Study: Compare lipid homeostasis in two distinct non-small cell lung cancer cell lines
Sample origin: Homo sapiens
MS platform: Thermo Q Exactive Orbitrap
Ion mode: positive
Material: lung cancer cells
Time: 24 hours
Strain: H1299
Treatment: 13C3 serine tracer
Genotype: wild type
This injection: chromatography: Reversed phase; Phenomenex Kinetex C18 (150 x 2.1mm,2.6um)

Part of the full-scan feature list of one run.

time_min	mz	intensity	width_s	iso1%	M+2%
13.97	885.618	1.3e6	6	-	-
13.97	687.628	4.0e5	6	-	-
13.97	1518.186	3.7e5	4	126	-
13.97	562.527	3.4e5	3	-	-
13.97	743.623	3.4e5	6	-	-
13.97	952.708	2.1e5	7	-	-
13.97	832.623	1.9e5	4	-	-
13.97	850.572	1.7e5	7	-	-
13.97	793.570	7.8e5	24	-	-
13.97	558.514	5.7e5	5	-	-
13.97	660.541	4.7e5	5	-	-
13.97	1149.800	3.3e5	6	-	-
13.97	1540.162	1.8e5	3	-	-
13.97	804.552	1.7e5	10	-	-
13.98	828.642	1.2e6	6	-	-
13.98	852.635	7.5e5	6	34	-
13.98	580.496	6.9e5	5	33	-
13.98	802.576	6.4e5	7	80	-
13.98	936.649	5.6e5	6	66	-
13.98	1533.204	5.4e5	9	-	-
13.98	561.524	5.3e5	6	-	-
13.98	611.540	4.0e5	6	-	-
13.98	1525.231	3.6e5	5	97	-
13.99	797.652	5.6e5	6	-	-
13.99	1520.200	4.4e5	6	67	43
13.99	1608.230	3.5e5	6	-	-
13.99	539.497	2.6e5	6	-	-
13.99	657.603	2.5e5	7	-	-
13.99	686.557	2.3e5	13	-	-
13.99	1278.354	2.1e5	5	-	-
13.99	1074.896	2.0e5	17	-	-
13.99	740.522	1.8e5	3	-	-
13.99	1467.196	1.6e5	5	-	-
13.99	512.314	1.6e5	5	-	-
14.00	705.614	7.5e5	6	53	-
14.00	808.621	7.3e5	13	-	-
14.00	1490.191	4.2e5	6	89	-
14.00	1198.802	3.0e5	5	61	-
14.00	661.545	2.4e5	5	-	-
14.00	907.844	2.1e5	6	-	-
